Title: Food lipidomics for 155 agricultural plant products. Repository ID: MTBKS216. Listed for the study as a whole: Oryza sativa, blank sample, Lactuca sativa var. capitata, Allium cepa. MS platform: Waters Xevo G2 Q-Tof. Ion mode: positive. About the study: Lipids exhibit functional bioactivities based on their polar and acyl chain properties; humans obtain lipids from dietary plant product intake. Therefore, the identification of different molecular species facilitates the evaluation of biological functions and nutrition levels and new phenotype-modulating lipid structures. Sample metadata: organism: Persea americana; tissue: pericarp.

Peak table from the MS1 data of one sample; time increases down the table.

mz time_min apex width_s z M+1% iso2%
671.451 3.05 1.1e3 8 - - -
384.344 3.05 1.0e3 3 - - -
806.533 3.05 8.9e2 9 - - -
770.527 3.05 8.6e2 4 1 33 -
814.506 3.05 7.3e2 1 - - -
451.348 3.05 7.2e2 5 - - -
331.294 3.05 1.3e3 1 - - -
359.311 3.05 1.0e3 1 - - -
447.379 3.05 1.0e3 3 - - -
583.421 3.05 7.0e2 2 - - -
195.135 3.05 4.4e2 2 - - -
325.309 3.06 1.1e3 3 - - -
419.313 3.06 9.8e2 8 - - -
441.794 3.06 9.6e2 6 - - -
611.471 3.06 8.3e2 5 - - -
424.338 3.06 8.3e2 1 - - -
604.449 3.06 7.4e2 3 - - -
408.357 3.06 7.2e2 4 - - -
203.179 3.06 6.3e2 10 - - -
431.322 3.06 5.9e2 3 - - -
646.469 3.06 5.7e2 10 - - -
371.096 3.06 5.4e2 2 - - -
866.587 3.06 5.3e2 2 - - -
420.319 3.06 4.8e2 1 - - -
139.043 3.06 4.8e2 2 - - -
190.959 3.06 1.9e3 61 - - -
393.335 3.06 1.6e3 3 - - -
855.591 3.06 8.8e2 3 - - -
219.176 3.06 5.9e2 8 - - -
604.469 3.06 4.6e2 4 - - -
407.352 3.07 2.2e3 6 - - -
170.130 3.07 1.5e3 12 - - -
851.591 3.07 1.1e3 3 1 49 -
338.344 3.07 6.1e2 3 - - -
405.271 3.07 5.4e2 3 - - -
384.352 3.07 5.7e2 5 - - -
299.237 3.08 2.7e3 4 - - -
419.253 3.08 1.2e3 5 - - -
301.255 3.08 1.1e3 4 - - -
662.490 3.08 6.2e2 4 - - -
103.113 3.08 5.5e2 15 - - -
452.361 3.08 5.2e2 6 - - -
217.158 3.08 4.7e2 2 - - -
121.124 3.10 6.6e2 11 - - -
426.353 3.10 4.6e2 5 - - -
391.229 3.12 9.1e2 4 - - -
299.244 3.12 8.9e2 5 - - -
431.310 3.12 8.3e2 5 - - -
188.962 3.13 1.9e3 8 - - -
648.480 3.13 1.7e3 16 - - -
814.548 3.13 1.3e3 6 - - -
649.491 3.13 6.7e2 12 - - -
655.463 3.13 6.2e2 6 - - -
808.541 3.14 1.2e3 4 - - -
523.205 3.14 5.0e2 9 - - -
342.335 3.15 2.5e3 3 - - -
385.328 3.15 2.3e3 3 - - -
422.325 3.15 1.4e3 8 - - -
430.381 3.15 1.2e3 9 1 28 -
170.135 3.15 1.2e3 6 - - -
447.112 3.15 6.2e2 6 - - -
195.129 3.15 5.8e2 10 - - -
381.302 3.15 5.3e2 7 - - -
436.341 3.17 1.3e3 7 - - -
385.343 3.17 5.8e2 10 - - -
447.345 3.17 5.3e2 5 - - -
429.228 3.17 4.4e2 5 - - -
167.035 3.19 2.1e3 9 - - -
445.122 3.19 1.9e3 5 1 41 -
522.202 3.19 1.8e3 6 - - -
351.325 3.19 1.2e3 4 - - -
425.300 3.19 9.5e2 4 - - -
437.355 3.19 9.0e2 7 - - -
423.329 3.19 8.4e2 4 - - -
209.084 3.19 8.2e2 8 - - -
524.204 3.19 6.6e2 7 - - -
803.544 3.19 6.2e2 8 1 80 -
261.151 3.20 1.3e3 10 - - -
800.565 3.20 7.7e2 4 - - -
836.574 3.20 7.2e2 3 - - -
128.111 3.20 4.4e2 16 - - -
461.362 3.22 1.5e3 7 1 19 -
436.332 3.22 1.0e3 9 - - -
451.379 3.22 9.3e2 4 - - -
435.338 3.22 7.5e2 7 - - -
479.368 3.22 6.4e2 4 - - -
770.533 3.22 5.6e2 8 1 73 -
465.358 3.23 2.1e3 5 - - -
428.372 3.23 6.1e2 3 - - -
597.411 3.24 2.6e3 4 - - -
170.127 3.24 1.3e3 12 - - -
430.361 3.24 7.2e2 6 - - -
338.337 3.24 6.6e2 5 - - -
395.366 3.25 2.1e3 4 - - -
395.346 3.25 1.7e3 4 - - -
720.446 3.25 1.3e3 4 - - -
813.508 3.26 1.2e3 7 - - -
129.101 3.26 8.2e2 8 - - -
671.450 3.26 6.0e2 4 - - -
634.501 3.26 5.8e2 3 - - -
